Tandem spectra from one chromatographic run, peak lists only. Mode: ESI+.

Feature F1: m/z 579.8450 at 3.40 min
```
* 87.0447	1146
* 89.0594	3061
* 133.0860	5200
* 149.0599	1146
* 166.0900	1717
* 177.1134	3899
* 184.0738	9999
* 188.0980	1300
* 209.0870	1784
* 210.1196	2092
* 232.1303	2863
* 233.0659	1101
* 254.1407	3171
* 335.1685	1013
* 339.1233	1344
* 568.8573	3635
* 569.3573	1079
* 571.3298	4978
* 571.8325	4074
* 572.3320	2026
* 577.2850	1410
* 579.8445	9340
```

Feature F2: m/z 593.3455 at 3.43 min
```
* 87.0422	862
* 89.0603	6840
* 131.0735	718
* 133.0855	9999
* 144.0788	2386
* 166.0905	3691
* 177.1112	8432
* 178.1191	1315
* 188.1025	5073
* 199.1227	1778
* 210.1169	3437
* 221.1386	2143
* 222.1421	917
* 232.1283	3491
* 243.1481	1017
* 252.1638	1017
* 254.1437	2829
* 265.1669	1878
* 276.1562	3933
* 589.8108	840
* 591.3875	729
* 593.3416	2475
```

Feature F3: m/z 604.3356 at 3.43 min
```
* 89.0574	764
* 131.0690	194
* 133.0859	567
* 144.0790	213
* 166.0935	277
* 177.1094	166
* 188.1018	177
* 210.1154	224
* 221.1334	161
* 232.1275	529
* 254.1462	280
* 276.1604	183
* 349.1800	199
* 593.3419	620
* 593.8464	651
* 594.3520	202
* 594.8498	191
* 601.3365	822
* 601.8447	1240
* 602.3029	354
* 602.3620	1243
* 604.3369	9999
```

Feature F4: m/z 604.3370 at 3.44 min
```
* 89.0605	567
* 133.0849	688
* 134.0892	338
* 166.0898	567
* 177.1095	699
* 179.0677	247
* 188.1011	464
* 210.1184	356
* 229.0928	235
* 254.1409	875
* 335.1449	277
* 351.2140	332
* 352.2108	259
* 361.2514	241
* 404.1460	308
* 593.3415	639
* 593.3774	289
* 594.3506	326
* 601.3237	1315
* 601.8540	1864
* 602.3466	832
* 604.3397	9999
```

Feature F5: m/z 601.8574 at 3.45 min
```
* 80.0536	2066
* 89.0570	7011
* 102.0673	1844
* 117.0916	2140
* 133.0836	5278
* 175.1341	1698
* 177.1105	7455
* 197.0765	2066
* 210.1112	2951
* 219.1179	1734
* 221.1354	2251
* 225.0735	1623
* 232.1298	4834
* 254.1437	6122
* 298.1757	2324
* 320.1891	1808
* 535.7793	1919
* 593.3465	3689
* 593.8433	2472
* 599.2892	2103
* 599.3384	3025
* 601.8607	9999
```

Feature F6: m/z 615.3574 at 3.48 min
```
* 89.0583	9999
* 107.0475	1911
* 133.0849	9555
* 134.0898	1855
* 144.0751	2272
* 166.0890	3020
* 175.0954	1994
* 177.1134	3103
* 184.0701	5732
* 188.1039	2326
* 197.1299	1689
* 209.0792	2298
* 221.1331	2298
* 232.1292	2438
* 254.1408	5483
* 276.1518	2243
* 353.2177	1717
* 612.3232	4321
* 613.2363	2106
* 613.3322	2771
* 613.3648	2522
* 615.3596	2189
```

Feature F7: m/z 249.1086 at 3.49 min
```
* 107.0864	426
* 135.1151	459
* 147.1166	541
* 161.0623	1114
* 164.0270	508
* 169.0791	410
* 176.0777	442
* 190.1277	311
* 195.0829	574
* 203.0966	492
* 205.1605	607
* 212.0697	311
* 213.0997	442
* 214.0566	361
* 217.1424	410
* 220.0886	393
* 221.0986	328
* 235.0334	442
* 238.0664	951
* 239.0674	311
* 247.0741	1721
* 249.1110	9999
```

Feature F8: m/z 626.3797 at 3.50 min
```
* 89.0597	1709
* 133.0842	2519
* 155.0984	688
* 167.0665	446
* 177.1116	2353
* 178.1141	347
* 184.0713	578
* 199.1255	1463
* 221.1379	1429
* 227.9205	296
* 243.1502	1280
* 245.9368	248
* 247.9342	296
* 265.1681	381
* 287.1817	344
* 289.9439	265
* 541.0078	719
* 615.3586	327
* 622.0250	366
* 623.0320	9999
* 623.8701	378
* 624.0317	3340
```

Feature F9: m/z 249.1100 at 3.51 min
```
* 99.0263	513
* 107.0471	531
* 178.0696	458
* 186.1015	476
* 187.0780	622
* 189.1275	403
* 190.0592	586
* 194.0481	714
* 200.1077	641
* 203.1419	421
* 204.1436	604
* 205.0491	531
* 206.1267	421
* 210.0836	403
* 213.0899	568
* 214.0548	641
* 227.0912	458
* 231.1508	513
* 233.0957	494
* 233.1560	403
* 247.0609	421
* 249.1117	9999
```

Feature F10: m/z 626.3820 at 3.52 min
```
* 89.0589	848
* 133.0862	1031
* 155.0985	428
* 177.1120	1225
* 181.0480	266
* 184.0733	708
* 199.1271	780
* 221.1393	338
* 243.1577	320
* 245.9408	288
* 287.1678	384
* 289.9402	302
* 311.9474	316
* 393.9666	331
* 477.9965	428
* 478.9942	424
* 541.0080	773
* 622.0275	694
* 623.0326	9999
* 623.3348	453
* 624.0302	2981
* 624.3061	277
```

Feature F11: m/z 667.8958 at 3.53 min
```
* 89.0606	4228
* 131.0744	2688
* 133.0845	4360
* 141.0702	2556
* 167.0714	2995
* 177.1125	2114
* 184.0734	2114
* 210.1227	2467
* 233.0695	1894
* 262.1254	2246
* 357.1768	2202
* 544.9987	1717
* 615.3584	1763
* 657.4158	3789
* 659.3856	4758
* 659.8837	2291
* 665.3101	3435
* 665.3549	2644
* 665.4105	2644
* 665.9268	2556
* 666.3307	2688
* 667.8981	9999
```

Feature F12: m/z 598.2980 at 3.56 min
```
* 89.0590	218
* 90.0624	100
* 124.9993	427
* 131.0682	97
* 133.0880	238
* 166.0637	114
* 177.1091	108
* 184.0725	7636
* 185.0762	554
* 188.1062	108
* 199.1254	116
* 232.1240	100
* 242.0855	95
* 339.1737	108
* 451.2320	95
* 467.2444	114
* 569.3016	116
* 595.2645	180
* 595.3561	1608
* 596.3230	591
* 596.3632	574
* 598.2977	9999
```

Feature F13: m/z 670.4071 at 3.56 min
```
* 89.0595	4221
* 102.0665	1357
* 124.0809	1333
* 133.0861	9999
* 144.0745	1012
* 155.0968	2494
* 159.0798	1235
* 177.1110	5014
* 181.0486	1037
* 184.0757	1210
* 199.1226	2221
* 221.1386	2197
* 229.0824	1506
* 243.1535	1308
* 251.1598	1111
* 265.1614	1777
* 287.1763	1357
* 313.1245	1210
* 367.2025	1111
* 659.8753	1210
* 667.3283	2988
* 667.3652	2197
```

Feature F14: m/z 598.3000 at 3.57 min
```
* 86.0956	129
* 89.0606	147
* 124.9988	356
* 133.0876	270
* 166.0906	126
* 177.1089	189
* 184.0724	9081
* 185.0758	572
* 186.0774	99
* 265.1535	97
* 267.1204	108
* 321.1791	92
* 360.1937	92
* 415.2463	113
* 595.3575	793
* 596.3560	471
* 598.2985	9999
```

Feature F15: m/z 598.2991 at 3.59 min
```
* 89.0616	163
* 103.0394	152
* 115.0594	132
* 124.9984	565
* 133.0860	160
* 177.1083	176
* 181.0510	168
* 184.0446	387
* 184.0730	9999
* 185.0754	447
* 199.1276	173
* 255.1557	132
* 403.2125	127
* 410.2029	137
* 464.2464	129
* 481.9175	119
* 494.4225	139
* 595.3547	1500
* 595.8327	121
* 596.3230	509
* 596.3559	503
* 598.2985	9374
```

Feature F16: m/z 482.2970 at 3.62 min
```
* 80.0541	2673
* 87.0423	2617
* 89.0600	6596
* 124.0787	2035
* 131.0686	2005
* 133.0846	9999
* 144.0749	3518
* 155.0958	1774
* 158.0939	1889
* 159.1174	1744
* 166.0911	5058
* 177.1118	4069
* 188.1005	5375
* 199.1215	3632
* 211.1174	1744
* 220.1497	1570
* 221.1380	3110
* 419.2314	1656
* 445.1198	1656
* 463.2227	1831
* 479.2561	5786
* 480.2578	2646
```

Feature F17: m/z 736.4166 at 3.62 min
```
* 102.0697	709
* 133.0840	2719
* 209.0932	766
* 297.0957	690
* 337.2008	766
* 349.1949	671
* 351.2157	1111
* 367.2106	862
* 405.1852	766
* 407.2075	1322
* 407.2458	824
* 409.2561	690
* 453.2354	690
* 505.1738	690
* 588.3137	690
* 719.3845	728
* 725.9213	1322
* 733.4063	1686
* 733.4528	939
* 733.9376	2049
* 734.4095	881
* 736.4123	9999
```

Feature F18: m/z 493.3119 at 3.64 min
```
* 80.0540	2741
* 87.0430	1557
* 89.0595	6523
* 90.0641	833
* 102.0670	2456
* 111.0778	680
* 124.0794	3498
* 131.0675	691
* 133.0849	9999
* 134.0896	899
* 146.0944	1382
* 155.0976	2291
* 175.0961	680
* 177.1125	6039
* 195.0842	603
* 199.1226	1239
* 215.1333	779
* 221.1376	1470
* 235.1587	779
* 265.1470	669
* 335.1466	680
* 491.2646	3476
```

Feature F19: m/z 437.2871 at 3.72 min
```
* 124.0807	405
* 137.0513	428
* 151.0841	405
* 167.1059	428
* 179.0686	450
* 189.0426	405
* 207.0960	608
* 209.0406	484
* 209.0775	540
* 260.1325	450
* 293.1946	428
* 321.1688	529
* 331.1271	439
* 336.1910	405
* 343.6852	428
* 377.2273	507
* 417.1949	439
* 419.2768	867
* 421.2210	428
* 435.2381	5639
* 435.2707	5991
* 437.2875	9999
```

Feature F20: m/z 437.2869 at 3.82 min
```
* 89.0572	398
* 95.0824	512
* 125.0933	379
* 228.1189	436
* 261.0478	332
* 271.1824	332
* 275.1257	531
* 275.1615	398
* 279.0702	502
* 307.1476	351
* 308.6823	332
* 319.1446	360
* 321.1682	540
* 335.1771	360
* 379.2060	370
* 399.2469	427
* 417.2558	806
* 419.2699	597
* 435.1598	332
* 435.2393	4314
* 435.2686	7040
* 437.2859	9999
```

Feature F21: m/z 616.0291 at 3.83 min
```
* 89.0601	3630
* 124.0820	4404
* 133.0840	9999
* 149.9493	3154
* 155.1004	3571
* 177.1098	5537
* 188.1048	8808
* 193.1085	3154
* 229.9257	3630
* 243.9412	3750
* 245.9363	4643
* 248.9195	3034
* 274.9286	3393
* 290.9269	3808
* 329.9609	3869
* 331.9499	5654
* 455.9854	3808
* 477.9856	5952
* 540.0047	7558
* 558.0208	6606
* 613.2145	3928
* 613.2884	4226
```

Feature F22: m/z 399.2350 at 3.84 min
```
* 99.0424	1300
* 124.0481	1083
* 135.0800	1362
* 145.0397	898
* 157.0986	1114
* 168.0738	1022
* 173.0818	1238
* 182.1183	1083
* 183.0658	1083
* 208.0791	929
* 219.1045	1765
* 254.1890	1207
* 263.1529	898
* 277.1382	867
* 293.0960	991
* 335.6627	929
* 345.2564	1177
* 355.0951	929
* 379.1999	1672
* 381.2350	1022
* 397.2107	2817
* 399.2374	9999
```

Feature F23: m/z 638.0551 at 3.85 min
```
* 89.0591	7211
* 102.0683	1177
* 124.0799	3115
* 133.0862	9999
* 144.0788	906
* 146.0932	1395
* 155.0991	3823
* 167.0687	1322
* 177.1121	6484
* 184.0731	4619
* 191.0709	924
* 199.1232	4328
* 221.1366	3388
* 232.1235	906
* 243.1523	3442
* 265.1613	1992
* 297.8040	887
* 635.2927	1631
* 635.3705	4565
* 636.2563	996
* 636.3151	3098
* 636.3725	2536
```

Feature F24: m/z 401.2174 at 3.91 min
```
* 83.0845	1473
* 93.0660	684
* 97.0991	1492
* 111.0783	789
* 123.0781	965
* 125.0969	859
* 137.0944	579
* 153.0900	772
* 157.0897	2263
* 167.1417	561
* 171.0999	702
* 180.1212	579
* 180.9887	754
* 194.0257	579
* 195.0951	632
* 209.1234	702
* 213.1084	614
* 263.2039	579
* 328.6685	649
* 367.2114	597
* 383.1972	842
* 401.2188	9999
```

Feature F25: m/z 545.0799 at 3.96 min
```
* 80.0533	2942
* 89.0592	9999
* 90.0647	1532
* 102.0650	1952
* 124.0813	4384
* 127.0716	1051
* 133.0843	7148
* 135.0694	1051
* 144.0723	1742
* 146.0936	1771
* 155.0998	4384
* 177.1153	4475
* 188.1030	1561
* 190.1000	1141
* 199.1247	2071
* 219.1170	1051
* 221.1374	1561
* 233.1178	1111
* 405.1984	1141
* 489.3500	1081
* 543.2759	2192
* 543.3201	1411
```

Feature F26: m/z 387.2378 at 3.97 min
```
* 97.1009	1810
* 107.0865	1207
* 125.0961	1638
* 143.1207	804
* 155.1039	1293
* 166.0314	804
* 171.0966	1293
* 179.1081	804
* 189.1149	1235
* 194.0665	1120
* 200.0737	977
* 209.1884	977
* 222.1589	920
* 257.1036	920
* 273.1193	862
* 351.2228	1092
* 369.2218	1379
* 371.2082	1063
* 385.1533	1265
* 385.2111	862
* 385.2493	1120
* 387.2390	9999
```

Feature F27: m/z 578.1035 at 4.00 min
```
* 80.0546	4091
* 89.0590	2465
* 102.0673	4118
* 124.0793	3363
* 133.0842	9805
* 146.0934	5854
* 155.0998	5628
* 160.1026	1345
* 177.1121	9999
* 199.1236	1989
* 221.1405	6666
* 249.1483	1485
* 265.1056	1205
* 361.0878	1429
* 387.1406	1205
* 459.2788	1261
* 465.2341	1261
* 468.2679	1400
* 522.3159	1597
* 575.3138	6306
* 576.2438	1597
* 576.3088	3110
```

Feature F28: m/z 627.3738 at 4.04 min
```
* 89.0588	3862
* 102.0711	1114
* 133.0900	1825
* 166.0928	1042
* 177.1120	2417
* 188.1042	1374
* 209.0829	1279
* 210.1149	1540
* 213.1622	1351
* 221.1431	1991
* 243.1511	1540
* 245.1355	1019
* 287.1762	1042
* 350.1507	995
* 353.2209	1066
* 381.2315	1185
* 624.0335	9999
* 624.2627	1114
* 624.3467	2558
* 624.3961	1659
* 625.0364	2394
* 625.3425	1848
```

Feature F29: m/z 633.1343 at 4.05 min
```
* 80.0526	4538
* 89.0600	7172
* 124.0791	3322
* 133.0835	7270
* 146.0930	2500
* 151.1090	1842
* 167.0667	1316
* 177.1133	9999
* 199.1247	3750
* 209.0500	1448
* 209.1532	1514
* 212.1322	1776
* 221.1391	1743
* 243.1541	2073
* 265.1638	4177
* 272.1709	1448
* 331.1995	1578
* 371.2272	1382
* 507.3238	1710
* 535.2682	1514
* 631.2490	1349
* 631.3347	1776
```

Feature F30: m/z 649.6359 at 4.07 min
```
* 87.0427	2379
* 89.0587	6625
* 90.0627	1608
* 133.0855	9999
* 155.1014	3247
* 177.1119	5336
* 188.1012	1929
* 199.1292	2282
* 210.1136	1961
* 212.1324	1608
* 221.1371	2732
* 232.1331	1769
* 243.1478	2444
* 244.1439	1832
* 269.2139	2025
* 386.6954	1576
* 533.2742	1639
* 576.3374	1543
* 577.3676	1736
* 646.3698	3313
* 646.8729	1769
* 647.3351	6752
```

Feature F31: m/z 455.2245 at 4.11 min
```
* 87.0688	584
* 97.0577	414
* 102.0958	393
* 123.0805	478
* 133.0841	414
* 153.0915	414
* 155.1031	393
* 165.0916	425
* 176.9926	404
* 197.1882	489
* 203.7658	393
* 249.1527	606
* 267.1192	1137
* 293.1683	436
* 309.1907	489
* 423.2468	446
* 452.2275	478
* 452.2671	861
* 453.1259	414
* 453.2090	1285
* 453.2788	1764
* 455.2268	9999
```

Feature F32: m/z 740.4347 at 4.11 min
```
* 124.9992	668
* 166.0912	466
* 184.0731	9999
* 199.1094	512
* 220.1227	481
* 225.1140	637
* 227.0609	481
* 301.0880	543
* 361.1743	776
* 365.1816	590
* 389.1914	481
* 406.2355	512
* 415.2061	512
* 438.1654	699
* 455.2303	497
* 539.3017	481
* 540.1988	668
* 722.4201	590
* 737.4058	575
* 737.4442	870
* 738.4256	730
* 740.4318	5449
```

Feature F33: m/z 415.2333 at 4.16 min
```
* 79.0549	1385
* 89.0581	901
* 93.0681	1293
* 96.0547	808
* 97.0962	947
* 124.0794	924
* 125.0954	1201
* 157.0811	1108
* 164.0333	716
* 171.0969	1131
* 171.1203	1108
* 223.1243	739
* 227.1302	1409
* 319.0148	762
* 363.2581	1247
* 379.2447	1825
* 387.1562	831
* 397.2292	878
* 413.1909	2009
* 413.2681	970
* 413.3175	1063
* 415.2351	9999
```

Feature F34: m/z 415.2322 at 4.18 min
```
* 83.0851	435
* 97.1008	906
* 99.0430	163
* 101.0579	133
* 107.0847	142
* 125.0960	912
* 143.1057	147
* 153.1114	120
* 171.1008	1407
* 189.1078	618
* 227.1270	1799
* 261.1104	117
* 265.1016	120
* 359.2152	152
* 378.2338	131
* 381.2270	161
* 381.2635	147
* 397.2208	716
* 398.2349	155
* 413.1799	169
* 413.2625	171
* 415.2336	9999
```

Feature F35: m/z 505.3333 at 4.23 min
```
* 83.0476	541
* 89.0569	643
* 100.0839	525
* 124.0802	609
* 173.0815	525
* 177.1109	947
* 231.0531	643
* 253.0757	626
* 265.1354	626
* 287.1974	525
* 295.1994	795
* 355.2037	694
* 383.1751	558
* 399.2020	592
* 449.2893	677
* 481.2640	525
* 502.2603	575
* 502.2988	710
* 503.2253	1455
* 503.2960	4704
* 503.7201	745
* 505.3291	9999
```

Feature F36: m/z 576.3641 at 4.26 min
```
* 89.0573	2736
* 95.0868	1989
* 133.0838	5124
* 147.0751	2487
* 151.1136	2188
* 186.1138	2089
* 189.1629	2685
* 199.1284	2536
* 227.1267	4425
* 246.1475	2039
* 254.1395	1989
* 268.1940	2685
* 419.2368	2685
* 421.8945	2039
* 427.2253	2039
* 539.2543	3282
* 559.3292	4526
* 561.3696	2139
* 573.3541	9999
* 574.2650	1989
* 574.3066	2438
* 574.3685	4177
```

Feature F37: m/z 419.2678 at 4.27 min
```
* 123.0412	2884
* 123.0784	2394
* 125.0941	3928
* 126.0417	2087
* 139.1124	3314
* 141.0743	2454
* 143.1082	2578
* 200.1497	2700
* 213.0571	2638
* 231.1604	2454
* 233.1533	2516
* 234.1233	2454
* 252.1013	2332
* 259.1482	3620
* 312.1731	2271
* 324.3034	2087
* 351.2243	3008
* 359.2201	4418
* 383.2353	3068
* 401.2191	4480
* 401.2549	9999
* 417.2288	7120
```

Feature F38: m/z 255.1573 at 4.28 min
```
* 95.0955	579
* 109.0974	1806
* 112.0443	509
* 137.0956	772
* 139.0744	1544
* 143.0344	649
* 149.1345	649
* 180.1146	684
* 193.1581	614
* 195.0276	509
* 195.1013	544
* 195.1395	9999
* 196.1405	1597
* 199.0898	561
* 203.0994	684
* 205.0830	666
* 207.0985	509
* 212.1539	544
* 214.0732	509
* 220.1048	614
* 243.1099	649
* 255.1604	5825
```

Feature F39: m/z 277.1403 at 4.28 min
```
* 81.0682	641
* 121.0979	752
* 125.0917	557
* 126.9980	752
* 131.0841	641
* 153.0909	613
* 155.1037	1282
* 167.0843	529
* 183.0874	641
* 203.0609	446
* 210.0618	557
* 211.0627	641
* 218.1096	1031
* 233.1481	557
* 238.0493	529
* 241.1407	585
* 245.0700	864
* 245.0977	446
* 249.0887	668
* 261.1821	529
* 275.2879	446
* 277.1421	9999
```

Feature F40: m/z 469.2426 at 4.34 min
```
* 89.0614	876
* 123.0789	837
* 125.0928	697
* 135.1156	1494
* 167.1005	677
* 189.1164	1095
* 191.0791	737
* 193.1222	817
* 218.1243	637
* 227.1290	897
* 247.0770	936
* 249.0850	757
* 249.1195	657
* 343.2580	737
* 355.0627	637
* 418.6780	916
* 421.2222	936
* 455.2791	737
* 466.2465	1534
* 467.2256	2829
* 467.2515	2390
* 469.2410	9999
```

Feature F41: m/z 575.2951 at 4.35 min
```
* 83.0505	1719
* 87.0440	2109
* 99.0791	1640
* 125.0968	2968
* 133.0872	2539
* 141.0828	1562
* 145.0956	1484
* 155.1070	1875
* 171.1048	1758
* 183.1317	1640
* 227.1241	3242
* 277.0962	1758
* 292.1272	1484
* 309.1609	1601
* 311.1888	1484
* 351.1781	1484
* 378.2220	1953
* 389.1880	2109
* 457.2226	1601
* 557.2914	2773
* 572.3279	2734
* 573.3005	9999
```

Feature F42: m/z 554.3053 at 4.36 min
```
* 109.0665	1071
* 125.0928	1227
* 133.1000	982
* 149.0954	982
* 153.0845	1205
* 173.1002	1317
* 184.0717	9999
* 193.1230	1584
* 239.1381	1161
* 309.1657	1295
* 321.1780	1049
* 335.1823	1094
* 349.2074	1384
* 447.2407	1094
* 455.2346	1049
* 469.6660	1005
* 537.3144	1272
* 551.3140	5712
* 551.3572	3034
* 551.3990	1116
* 552.3171	4062
* 554.3097	6161
```

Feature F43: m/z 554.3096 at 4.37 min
```
* 143.1033	1576
* 147.1149	1158
* 150.0698	813
* 181.0816	1133
* 184.0703	9999
* 213.0632	813
* 249.1486	1551
* 297.1318	985
* 303.1809	1330
* 337.1893	1084
* 383.2058	887
* 408.6894	911
* 437.2100	1084
* 533.3054	1084
* 534.2717	862
* 536.3312	887
* 550.8359	862
* 551.2255	887
* 551.3168	6181
* 551.3699	2044
* 552.2921	1158
* 552.3237	2634
```

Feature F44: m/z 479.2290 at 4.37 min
```
* 109.0629	1092
* 111.0821	1189
* 119.0874	850
* 121.0992	1141
* 123.0546	874
* 128.0616	850
* 133.0992	1213
* 161.0937	1116
* 177.1247	1311
* 200.1230	850
* 224.1584	898
* 229.1276	947
* 249.0872	850
* 306.1308	850
* 356.0941	947
* 419.2316	971
* 419.2891	1141
* 421.2246	922
* 472.7164	898
* 476.2701	1626
* 476.3470	874
* 477.2773	9999
```

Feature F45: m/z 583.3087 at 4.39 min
```
* 159.1203	980
* 177.1205	1156
* 217.0979	1206
* 223.1313	1206
* 227.1211	1030
* 231.1889	1130
* 239.1248	1030
* 251.1403	980
* 261.1797	1181
* 267.1696	1206
* 315.2673	1282
* 327.0630	1231
* 395.1883	1306
* 401.2008	904
* 411.1287	1156
* 565.3958	1282
* 579.3316	1457
* 580.3109	1080
* 580.3613	3191
* 581.2456	3191
* 581.3599	4824
* 583.3102	9999
```

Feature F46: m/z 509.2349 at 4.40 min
```
* 85.0662	1265
* 89.0574	1597
* 99.0794	1265
* 107.0896	1777
* 109.0553	1626
* 127.0849	1445
* 137.1019	1175
* 143.1050	1084
* 149.1003	1235
* 213.7841	1084
* 235.1006	1175
* 293.2097	1445
* 309.2018	1114
* 417.3061	1144
* 441.3369	1898
* 457.2854	1175
* 489.2774	1084
* 491.2982	1084
* 495.2956	1084
* 506.2934	3855
* 507.2598	6747
* 509.2311	9999
```

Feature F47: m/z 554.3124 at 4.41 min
```
* 95.0836	893
* 123.0758	915
* 124.9926	937
* 125.0946	1473
* 133.0870	1853
* 143.1056	937
* 160.1085	915
* 177.1119	960
* 184.0722	9999
* 209.1626	1049
* 227.0665	982
* 319.1743	1116
* 336.1862	982
* 345.1827	1005
* 393.2249	1853
* 415.2349	960
* 499.2854	1161
* 551.2891	2925
* 551.3234	2322
* 552.2836	1830
* 552.3298	4597
* 554.3123	3393
```

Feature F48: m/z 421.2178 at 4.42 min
```
* 121.0588	592
* 167.1045	736
* 169.0968	624
* 185.1375	576
* 188.1519	768
* 197.1310	880
* 202.0991	544
* 205.0840	832
* 211.0964	1968
* 227.1458	560
* 233.1163	3584
* 234.1156	768
* 255.1797	592
* 267.1014	640
* 267.1195	544
* 291.1465	672
* 361.2361	1008
* 385.2498	848
* 405.2211	640
* 419.2457	6205
* 419.2716	4751
* 421.2213	9999
```

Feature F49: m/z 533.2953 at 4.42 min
```
* 83.0846	3464
* 157.0874	3267
* 166.0859	2624
* 177.0916	2475
* 199.0963	2525
* 211.1360	2673
* 213.1093	5545
* 246.1457	2574
* 249.1451	2475
* 285.1378	2723
* 289.1460	2624
* 307.1637	2773
* 335.1812	3070
* 373.2240	3464
* 415.2354	2673
* 433.2765	2871
* 475.2699	3267
* 515.2875	2574
* 517.3285	3119
* 531.2508	2921
* 531.2909	9999
* 531.3810	3665
```

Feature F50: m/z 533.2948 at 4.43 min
```
* 143.1082	2036
* 179.1078	1931
* 213.1145	2597
* 217.1027	2842
* 231.1289	1544
* 245.1251	2000
* 335.1821	3159
* 341.1965	2176
* 372.2671	1684
* 373.1674	1544
* 373.2253	3439
* 387.1946	2281
* 401.2161	3018
* 433.2540	1509
* 435.2759	1579
* 497.2843	2387
* 498.2910	1509
* 513.3500	1579
* 515.2966	3861
* 517.3052	2456
* 530.3596	2176
* 531.2898	9999
```

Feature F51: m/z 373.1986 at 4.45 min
```
* 125.0821	828
* 144.0499	923
* 147.0878	892
* 155.1033	1560
* 177.0699	923
* 183.0833	1465
* 188.0987	1083
* 229.0108	828
* 243.1576	828
* 247.0574	1465
* 251.0855	1178
* 278.1248	828
* 281.1214	796
* 287.1312	1338
* 319.1970	955
* 323.1300	955
* 338.1483	1051
* 338.9908	923
* 343.1913	1146
* 357.7319	1051
* 371.1945	1720
* 373.2000	9999
```

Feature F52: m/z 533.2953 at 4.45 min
```
* 115.0773	1477
* 124.0819	1704
* 133.0816	1969
* 165.0854	1742
* 184.0732	1514
* 192.1236	1742
* 267.1554	1969
* 345.1885	2462
* 357.2180	1590
* 359.2069	3483
* 397.1873	1514
* 401.2128	2006
* 419.2446	1742
* 459.2755	1514
* 515.3040	2006
* 516.2983	1553
* 517.3448	1969
* 530.2839	1704
* 530.3216	3294
* 531.2964	9999
* 531.3524	3862
* 531.6353	1628
```

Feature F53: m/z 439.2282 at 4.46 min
```
* 86.0677	489
* 95.0870	618
* 123.0357	489
* 143.0449	632
* 161.0977	632
* 163.1147	804
* 167.1054	646
* 183.0996	704
* 231.1396	618
* 233.1407	1006
* 251.1210	747
* 267.2003	546
* 285.0205	1120
* 293.1760	589
* 294.1150	546
* 312.1240	934
* 385.3081	819
* 418.2656	532
* 422.2241	575
* 436.2733	1781
* 437.2495	1781
* 439.2290	9999
```

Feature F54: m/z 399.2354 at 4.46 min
```
* 111.0498	1100
* 125.0975	1715
* 128.9891	1165
* 135.1262	1489
* 137.0928	1133
* 145.1055	1554
* 171.0975	1359
* 195.1398	971
* 209.1188	1036
* 211.1362	1359
* 227.1529	1036
* 229.1132	1036
* 231.1389	1294
* 242.1779	1423
* 245.1795	1003
* 266.0817	1133
* 268.1296	1133
* 313.8730	1003
* 356.9964	1327
* 383.2369	1423
* 397.1917	1489
* 399.2372	9999
```

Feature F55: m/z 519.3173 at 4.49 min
```
* 84.0919	1141
* 125.0939	1862
* 157.0846	1982
* 159.1058	1141
* 165.0886	1141
* 217.1437	1261
* 223.1309	1501
* 231.1281	1531
* 275.0255	1381
* 307.1969	1982
* 341.1945	3002
* 345.2281	1952
* 355.2068	1261
* 359.2041	2073
* 373.2250	2942
* 404.2441	1141
* 483.2545	1501
* 501.3079	5226
* 503.3007	1231
* 517.1718	1711
* 517.2708	3936
* 517.3127	9999
```

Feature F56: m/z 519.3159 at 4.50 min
```
* 97.0994	2564
* 131.0862	1970
* 133.0812	2007
* 177.0911	1822
* 182.0866	1859
* 210.1159	1710
* 217.1446	1524
* 227.1258	2416
* 305.1365	2267
* 331.2036	2714
* 333.1724	1747
* 355.2063	1747
* 359.2071	3421
* 387.2397	1784
* 388.2511	1561
* 483.2945	2342
* 483.3234	2454
* 501.2988	4088
* 502.3073	2639
* 516.2729	3160
* 517.2747	9143
* 517.3139	9999
```

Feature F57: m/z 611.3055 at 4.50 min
```
* 81.0687	567
* 123.0779	516
* 147.0778	466
* 153.0897	529
* 202.0439	554
* 225.0806	542
* 245.0626	504
* 283.2068	478
* 301.1957	466
* 309.1636	478
* 311.1952	529
* 335.2140	516
* 349.1984	504
* 423.2040	529
* 423.2558	579
* 523.6639	579
* 554.8483	504
* 593.3243	491
* 608.3483	1108
* 608.4008	554
* 609.3194	2053
* 611.3069	9999
```

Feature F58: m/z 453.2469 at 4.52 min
```
* 123.0421	965
* 145.1021	724
* 203.0987	785
* 209.1129	724
* 215.1402	885
* 227.0708	785
* 229.1895	604
* 235.1704	644
* 253.1256	624
* 275.1966	624
* 277.2068	1127
* 281.1257	684
* 293.2140	1167
* 383.2359	724
* 397.2017	845
* 407.1646	624
* 415.2882	624
* 450.2934	785
* 451.2328	2434
* 451.2680	4184
* 451.3214	1629
* 453.2444	9999
```

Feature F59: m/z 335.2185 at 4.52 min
```
* 93.0679	652
* 107.0817	804
* 150.0639	543
* 165.0675	1196
* 169.0585	609
* 173.1132	696
* 175.1121	848
* 202.0165	674
* 210.1073	782
* 210.1457	652
* 211.0903	652
* 212.1664	565
* 225.1614	543
* 252.1845	630
* 266.1447	1000
* 273.1831	543
* 317.2002	696
* 320.1642	565
* 333.1672	891
* 333.2065	1609
* 333.2788	587
* 335.2205	9999
```

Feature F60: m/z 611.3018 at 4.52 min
```
* 89.0606	939
* 125.0949	783
* 133.0861	2013
* 139.0771	984
* 143.0861	1163
* 155.0901	850
* 184.0778	872
* 225.0658	850
* 305.1430	806
* 319.1598	917
* 407.2051	806
* 437.2140	1700
* 450.2294	872
* 555.3237	962
* 593.3021	1119
* 608.3270	1655
* 608.3570	1006
* 608.4189	939
* 609.3142	2976
* 609.3488	2998
* 609.4217	1163
* 611.3059	9999
```

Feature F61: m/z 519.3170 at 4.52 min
```
* 97.0643	1589
* 99.0820	868
* 123.0896	847
* 125.0965	1440
* 133.0927	847
* 156.1153	995
* 157.0978	1038
* 181.1320	847
* 217.1377	995
* 245.1395	1356
* 251.1195	932
* 302.1992	890
* 333.1673	1144
* 359.2203	1229
* 387.2332	1759
* 411.2097	847
* 503.2935	975
* 504.3394	932
* 516.3340	1017
* 517.2839	5190
* 517.3126	5336
* 519.3233	9999
```

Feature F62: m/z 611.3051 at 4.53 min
```
* 145.1046	419
* 191.1049	430
* 197.0802	965
* 197.1365	512
* 225.0768	1116
* 235.0735	419
* 245.1341	593
* 283.1688	407
* 291.1923	442
* 297.0607	430
* 325.9150	419
* 415.2362	674
* 422.2378	419
* 424.2006	430
* 451.2207	442
* 590.2801	570
* 593.3124	453
* 593.3932	465
* 608.3110	1070
* 608.3419	779
* 609.3246	3081
* 611.3024	9999
```

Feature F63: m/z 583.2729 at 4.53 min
```
* 89.0613	1808
* 101.0587	1094
* 109.0743	1005
* 136.1212	1205
* 151.0814	1764
* 165.0892	2053
* 184.0658	982
* 189.1283	1608
* 197.1166	1428
* 199.1215	1473
* 209.1158	937
* 231.1033	1183
* 309.2032	1027
* 395.1826	1049
* 409.1882	1540
* 533.3533	1250
* 580.3238	1608
* 580.3560	3706
* 581.2712	1138
* 581.3199	3415
* 581.3686	4309
* 583.2711	9999
```
